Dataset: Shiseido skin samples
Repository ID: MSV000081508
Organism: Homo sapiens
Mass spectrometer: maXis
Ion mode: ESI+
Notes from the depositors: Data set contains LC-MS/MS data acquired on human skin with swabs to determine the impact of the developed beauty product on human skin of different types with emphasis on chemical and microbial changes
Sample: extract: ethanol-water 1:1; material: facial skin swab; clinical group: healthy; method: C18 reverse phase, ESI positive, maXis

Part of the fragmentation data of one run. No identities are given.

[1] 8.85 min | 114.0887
strong (>30%): 114.091
medium (5-30%): 111.512

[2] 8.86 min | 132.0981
strong (>30%): 86.096 112.015 132.102
medium (5-30%): 99.950

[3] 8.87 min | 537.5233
strong (>30%): 282.278
medium (5-30%): 281.289 283.282 299.303
weak (<5%): 196.131 207.033 215.180 245.118 254.244 300.303 310.306 444.720 494.844 534.448 535.453

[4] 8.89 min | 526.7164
strong (>30%): 190.902 190.936 209.927
medium (5-30%): 208.910 222.967 242.849 245.172 301.895 362.826 428.427 433.742 447.710

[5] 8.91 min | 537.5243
strong (>30%): 282.279
medium (5-30%): 281.294 283.282 299.300
weak (<5%): 300.307 310.314

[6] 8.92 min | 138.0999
strong (>30%): 138.099
medium (5-30%): 96.054 120.081
weak (<5%): 96.074

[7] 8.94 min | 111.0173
strong (>30%): 108.514

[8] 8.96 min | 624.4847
strong (>30%): 166.129 226.958 236.211 290.251 309.217 328.306 334.278 335.291 376.282 377.292 402.336 564.677 622.028
medium (5-30%): 123.115 170.117 179.126 223.178 338.237 341.206 370.992 378.293 385.217 390.306 403.326 406.319 444.350 462.772 622.102

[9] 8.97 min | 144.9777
strong (>30%): 121.965
medium (5-30%): 103.960 105.964 123.967 131.957 144.981

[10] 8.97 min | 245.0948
strong (>30%): 163.153 165.119 184.882 201.110

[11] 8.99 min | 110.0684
strong (>30%): 109.073 110.070
medium (5-30%): 110.388

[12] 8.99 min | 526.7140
strong (>30%): 190.901
medium (5-30%): 80.946 103.017 145.095 179.905 190.937 191.007 191.911 206.916 208.908 280.830 325.876 341.835 363.815 446.720 485.229

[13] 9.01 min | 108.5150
strong (>30%): 100.578

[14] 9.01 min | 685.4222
strong (>30%): 190.900 255.238 291.115 313.275 368.275 682.551 683.128
medium (5-30%): 257.174 269.247 295.081 301.966 310.288 356.070 361.240 377.218 394.763 420.742 427.290 432.387 450.796 469.826 543.395 631.416 652.480 656.144 664.450 665.463 682.519

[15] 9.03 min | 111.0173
strong (>30%): 90.505 99.513 108.519

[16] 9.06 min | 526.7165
strong (>30%): 190.904
medium (5-30%): 80.945 188.905 190.879 208.909 222.973 250.157 274.882 302.178 310.883 336.803 342.767 383.090 422.331 424.771 442.838 500.970 524.462

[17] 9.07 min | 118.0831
strong (>30%): 118.086
medium (5-30%): 91.503

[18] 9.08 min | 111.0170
strong (>30%): 97.007

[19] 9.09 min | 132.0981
strong (>30%): 132.102
medium (5-30%): 85.951 86.091 98.960 109.972 110.019 110.058 116.971
weak (<5%): 116.020

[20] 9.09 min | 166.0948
strong (>30%): 124.084 166.099
medium (5-30%): 98.093 125.088 126.091 136.082

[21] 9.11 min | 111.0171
strong (>30%): 100.010

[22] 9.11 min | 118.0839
strong (>30%): 118.086
medium (5-30%): 108.516
weak (<5%): 116.181

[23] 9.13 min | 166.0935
strong (>30%): 80.945 149.077

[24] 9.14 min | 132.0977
strong (>30%): 108.518 109.515 132.100
medium (5-30%): 86.098 115.965 117.524
weak (<5%): 109.556

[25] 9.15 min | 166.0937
strong (>30%): 166.095
medium (5-30%): 80.950 108.079 112.049 120.077 122.989 125.073 138.054 149.091

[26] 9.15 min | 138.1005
strong (>30%): 138.100
medium (5-30%): 130.867

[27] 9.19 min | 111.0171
strong (>30%): 100.012

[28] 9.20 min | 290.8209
strong (>30%): 289.125
medium (5-30%): 206.934 243.048 247.972

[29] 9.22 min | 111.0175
strong (>30%): 98.964 99.508 108.517 109.516

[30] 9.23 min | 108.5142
strong (>30%): 88.169

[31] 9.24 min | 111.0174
strong (>30%): 88.006

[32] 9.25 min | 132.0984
strong (>30%): 86.096 111.020 132.099
medium (5-30%): 97.010 112.013 114.956 116.970

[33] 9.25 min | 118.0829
strong (>30%): 118.085
medium (5-30%): 114.957

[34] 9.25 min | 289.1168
strong (>30%): 156.994 187.060 282.904
medium (5-30%): 242.841

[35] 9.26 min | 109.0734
strong (>30%): 109.075
medium (5-30%): 107.963 109.205

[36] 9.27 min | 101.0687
strong (>30%): 101.069
medium (5-30%): 100.510 101.116

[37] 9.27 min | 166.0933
strong (>30%): 166.092
medium (5-30%): 124.093 125.047 147.090

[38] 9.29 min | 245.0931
strong (>30%): 179.974 191.181 199.965 203.135

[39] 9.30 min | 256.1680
strong (>30%): 239.148
medium (5-30%): 133.087 155.079 239.962 240.153 241.221 241.843 254.250

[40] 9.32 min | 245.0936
strong (>30%): 150.954 165.101 205.058 219.117 226.948 227.235
medium (5-30%): 243.205

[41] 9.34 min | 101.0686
strong (>30%): 101.071
medium (5-30%): 91.503

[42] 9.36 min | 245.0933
strong (>30%): 245.096
medium (5-30%): 90.974 107.966 158.965 184.140
weak (<5%): 217.117

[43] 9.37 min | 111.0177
strong (>30%): 100.007

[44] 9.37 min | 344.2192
strong (>30%): 327.202
medium (5-30%): 80.947 133.088 158.964 175.958 177.109 208.890 210.022 221.138 257.101 328.198
weak (<5%): 169.979 217.085

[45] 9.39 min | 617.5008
strong (>30%): 615.575 617.505
medium (5-30%): 148.933 185.046 282.816 284.913 311.164 313.282 327.303 363.162 390.856 436.078 448.001 464.716 476.161 493.181 521.405 556.304 604.408 615.410
weak (<5%): 281.102

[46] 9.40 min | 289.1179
strong (>30%): 115.052 185.894 190.120 242.915 253.090

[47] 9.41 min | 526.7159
strong (>30%): 190.902
medium (5-30%): 162.909 170.025 179.145 188.964 191.893 191.929 208.909 228.919 293.209 312.936 357.933 363.912 425.374 429.966 433.772 446.705 496.009
weak (<5%): 170.106 192.133

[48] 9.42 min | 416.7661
strong (>30%): 80.948 82.944 90.972 175.031 191.128 217.103 221.918 231.997 243.041 248.855 249.019 278.918 282.964 292.825 305.078 313.193 350.185 351.249 355.213 362.066 370.274 371.255
medium (5-30%): 392.917 415.214

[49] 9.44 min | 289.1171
strong (>30%): 80.946 124.082 218.886 271.158 273.234 287.146 287.211
medium (5-30%): 138.055 242.842 249.176

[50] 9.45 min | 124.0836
strong (>30%): 124.086
medium (5-30%): 123.091
weak (<5%): 124.165

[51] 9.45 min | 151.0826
strong (>30%): 109.218
